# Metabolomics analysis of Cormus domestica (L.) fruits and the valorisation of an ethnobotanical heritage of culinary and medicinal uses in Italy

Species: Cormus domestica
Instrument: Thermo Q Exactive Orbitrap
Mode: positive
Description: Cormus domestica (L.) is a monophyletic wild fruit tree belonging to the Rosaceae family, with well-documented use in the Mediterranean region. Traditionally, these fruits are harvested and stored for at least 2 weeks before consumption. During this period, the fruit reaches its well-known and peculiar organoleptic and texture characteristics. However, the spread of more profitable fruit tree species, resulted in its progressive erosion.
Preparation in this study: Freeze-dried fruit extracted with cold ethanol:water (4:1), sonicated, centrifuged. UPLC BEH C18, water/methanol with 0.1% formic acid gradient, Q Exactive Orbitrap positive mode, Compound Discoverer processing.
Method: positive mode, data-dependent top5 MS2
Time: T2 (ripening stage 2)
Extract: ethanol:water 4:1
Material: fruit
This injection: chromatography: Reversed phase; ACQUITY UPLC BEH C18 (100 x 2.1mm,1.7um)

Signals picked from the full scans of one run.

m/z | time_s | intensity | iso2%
207.1353 | 407 | 5.9e6 | -
97.0283 | 407 | 3.3e6 | -
167.1429 | 407 | 2.2e6 | -
185.1535 | 407 | 2.0e6 | -
236.1675 | 407 | 1.2e6 | -
140.0680 | 407 | 1.2e6 | -
337.1620 | 407 | 1.1e6 | -
385.1831 | 407 | 1.0e6 | -
171.9789 | 407 | 7.9e5 | -
193.1197 | 407 | 7.8e5 | -
277.1410 | 408 | 3.4e6 | -
577.4185 | 408 | 2.2e6 | -
566.4275 | 408 | 2.1e6 | -
381.1881 | 408 | 1.8e6 | -
239.1618 | 408 | 1.6e6 | -
401.2145 | 408 | 1.0e6 | -
257.1358 | 408 | 8.7e5 | -
378.2885 | 408 | 7.6e5 | -
195.0989 | 409 | 3.3e6 | -
155.1065 | 409 | 3.2e6 | -
367.1363 | 409 | 3.1e6 | -
158.1538 | 409 | 1.8e6 | -
162.9915 | 409 | 1.2e6 | -
195.1379 | 409 | 7.7e5 | -
439.2301 | 409 | 7.3e5 | -
295.1516 | 410 | 4.6e6 | -
255.1589 | 410 | 1.4e6 | -
318.2274 | 410 | 7.2e5 | -
334.2593 | 411 | 1.6e6 | -
332.2583 | 411 | 1.3e6 | -
476.3733 | 411 | 8.1e5 | -
184.1331 | 411 | 7.5e5 | -
480.3027 | 411 | 6.4e6 | -
484.3000 | 411 | 6.4e6 | -
485.2991 | 411 | 4.3e6 | -
481.3034 | 411 | 3.4e6 | -
506.3109 | 411 | 1.8e6 | -
486.8634 | 411 | 1.7e6 | -
103.0705 | 411 | 1.6e6 | -
103.0726 | 411 | 1.3e6 | -
950.7367 | 411 | 1.2e6 | -
241.1423 | 411 | 9.6e5 | -
543.3128 | 411 | 7.9e5 | -
509.3193 | 412 | 2.8e6 | -
483.3124 | 412 | 1.0e6 | -
315.1779 | 412 | 9.8e5 | -
103.0752 | 412 | 6.7e5 | -
327.1414 | 413 | 1.5e6 | -
475.8718 | 413 | 1.4e6 | -
322.1860 | 413 | 8.6e5 | -
301.1645 | 413 | 8.5e5 | -
162.9915 | 414 | 1.3e6 | -
221.1145 | 414 | 1.1e6 | -
331.2170 | 414 | 6.2e5 | -
193.1196 | 415 | 2.7e6 | -
153.1273 | 415 | 2.7e6 | -
249.1459 | 415 | 9.8e5 | -
263.1617 | 415 | 1.5e6 | -
223.1691 | 415 | 1.2e6 | -
633.9606 | 415 | 1.0e6 | -
203.0487 | 415 | 9.5e5 | -
430.3034 | 415 | 9.4e5 | -
341.1571 | 415 | 7.1e5 | -
334.2222 | 416 | 9.8e5 | -
415.6487 | 416 | 9.3e5 | -
622.9696 | 416 | 8.4e5 | -
171.1019 | 416 | 7.3e5 | -
305.1359 | 416 | 7.0e5 | -
422.9758 | 416 | 7.0e5 | -
225.1095 | 417 | 5.2e6 | -
181.1222 | 417 | 3.1e6 | -
203.1039 | 417 | 1.6e6 | -
313.1620 | 417 | 1.6e6 | -
171.1378 | 417 | 1.3e6 | -
140.0681 | 417 | 1.1e6 | -
157.1222 | 417 | 1.0e6 | -
445.2043 | 417 | 8.2e5 | -
231.1589 | 417 | 7.3e5 | -
199.1329 | 417 | 6.3e5 | -
277.1409 | 418 | 2.2e6 | -
241.1772 | 418 | 9.3e5 | -
281.1724 | 419 | 1.1e6 | -
263.1252 | 419 | 8.2e5 | -
311.1464 | 419 | 5.7e6 | -
369.1882 | 419 | 1.9e6 | -
297.1673 | 419 | 1.5e6 | -
357.1882 | 419 | 1.2e6 | -
135.9817 | 419 | 1.1e6 | -
325.1621 | 419 | 1.0e6 | -
453.2092 | 420 | 2.7e6 | -
279.1566 | 420 | 2.3e6 | -
355.1725 | 420 | 1.4e6 | -
265.1773 | 420 | 1.2e6 | -
274.2012 | 420 | 7.8e5 | -
455.2251 | 420 | 6.8e5 | -
302.2325 | 420 | 6.2e5 | -
427.2301 | 421 | 3.1e6 | -
225.1847 | 422 | 1.2e6 | -
243.1953 | 422 | 9.9e5 | -
215.1641 | 422 | 8.4e5 | -
405.2480 | 422 | 7.2e5 | -
1040.7453 | 423 | 5.5e6 | -
173.9848 | 423 | 3.8e6 | -
528.8590 | 423 | 2.8e6 | -
237.1467 | 423 | 1.6e6 | -
143.0337 | 423 | 1.5e6 | -
98.9841 | 423 | 1.3e6 | -
543.4056 | 423 | 8.7e5 | -
539.8545 | 423 | 8.1e5 | -
243.0992 | 423 | 2.8e6 | -
289.0958 | 423 | 2.3e6 | -
234.1697 | 423 | 1.6e6 | -
233.0911 | 423 | 1.5e6 | -
145.1222 | 423 | 1.2e6 | -
266.1962 | 423 | 1.1e6 | -
236.1854 | 423 | 1.0e6 | -
280.2118 | 423 | 7.9e5 | -
313.0623 | 423 | 7.8e5 | -
243.1591 | 423 | 7.0e5 | -
273.1182 | 423 | 6.8e5 | -
163.1327 | 423 | 6.8e5 | -
211.1092 | 424 | 1.0e6 | -
257.1358 | 424 | 7.9e5 | -
241.1771 | 425 | 1.7e6 | -
162.9914 | 425 | 1.2e6 | -
261.2059 | 426 | 2.6e6 | -
385.1830 | 426 | 1.9e6 | -
309.1672 | 426 | 1.8e6 | -
177.0883 | 426 | 1.3e6 | -
321.1671 | 426 | 9.6e5 | -
311.1464 | 427 | 2.4e6 | -
425.2143 | 427 | 1.2e6 | -
369.1882 | 428 | 2.0e6 | -
211.1299 | 428 | 1.5e6 | -
325.1989 | 428 | 7.1e5 | -
265.1045 | 428 | 6.6e5 | -
313.1620 | 428 | 2.0e6 | -
305.1358 | 428 | 6.3e5 | -
427.2300 | 429 | 3.9e6 | -
265.1409 | 429 | 1.9e6 | -
162.9914 | 429 | 1.3e6 | -
244.2058 | 430 | 4.0e6 | -
265.1772 | 430 | 3.0e6 | -
214.0894 | 430 | 2.8e6 | -
236.0713 | 430 | 2.1e6 | -
241.1772 | 430 | 1.1e6 | -
207.1741 | 430 | 1.1e6 | -
249.1478 | 431 | 9.5e5 | -
271.1303 | 431 | 9.4e5 | -
149.1323 | 431 | 7.1e5 | -
283.1880 | 432 | 2.4e6 | -
181.1585 | 432 | 6.6e5 | -
383.2037 | 432 | 4.1e6 | -
588.4092 | 432 | 1.1e6 | -
305.1722 | 432 | 7.3e5 | -
163.1479 | 432 | 6.7e5 | -
359.2038 | 432 | 6.0e5 | -
279.1565 | 433 | 4.9e6 | -
277.1409 | 433 | 3.2e6 | -
239.1640 | 433 | 2.4e6 | -
162.9914 | 433 | 1.3e6 | -
357.1882 | 433 | 6.5e5 | -
203.1275 | 434 | 3.2e6 | -
439.2299 | 434 | 2.0e6 | -
143.0336 | 434 | 1.4e6 | -
311.1829 | 434 | 1.2e6 | -
464.2850 | 434 | 6.3e5 | -
469.2404 | 434 | 6.1e5 | -
217.1432 | 435 | 5.4e6 | -
353.1933 | 435 | 1.4e6 | -
185.1172 | 435 | 8.5e5 | -
235.1690 | 436 | 8.3e5 | -
265.1045 | 436 | 3.6e6 | -
199.1691 | 436 | 1.4e6 | -
217.1796 | 436 | 7.3e5 | -
293.1721 | 437 | 4.1e6 | -
334.2738 | 437 | 3.0e6 | -
209.1507 | 437 | 1.8e6 | -
271.1902 | 437 | 1.2e6 | -
327.1778 | 437 | 1.0e6 | -
469.2041 | 437 | 9.4e5 | -
263.1252 | 437 | 9.1e5 | -
151.1480 | 437 | 8.5e5 | -
261.1459 | 438 | 2.3e6 | -
307.1514 | 438 | 2.0e6 | -
285.1693 | 438 | 9.5e5 | -
135.0802 | 438 | 6.9e5 | -
169.1585 | 438 | 6.2e5 | -
144.1381 | 439 | 2.5e6 | -
367.1724 | 439 | 1.2e6 | -
128.9795 | 439 | 1.0e6 | -
241.1407 | 440 | 3.3e6 | -
209.1144 | 440 | 3.0e6 | -
187.1327 | 440 | 1.7e6 | -
239.1616 | 440 | 4.6e6 | -
513.2669 | 440 | 6.5e5 | -
252.1568 | 441 | 1.1e6 | -
230.1748 | 441 | 1.0e6 | -
212.1642 | 441 | 8.5e5 | -
633.9602 | 442 | 9.2e5 | -
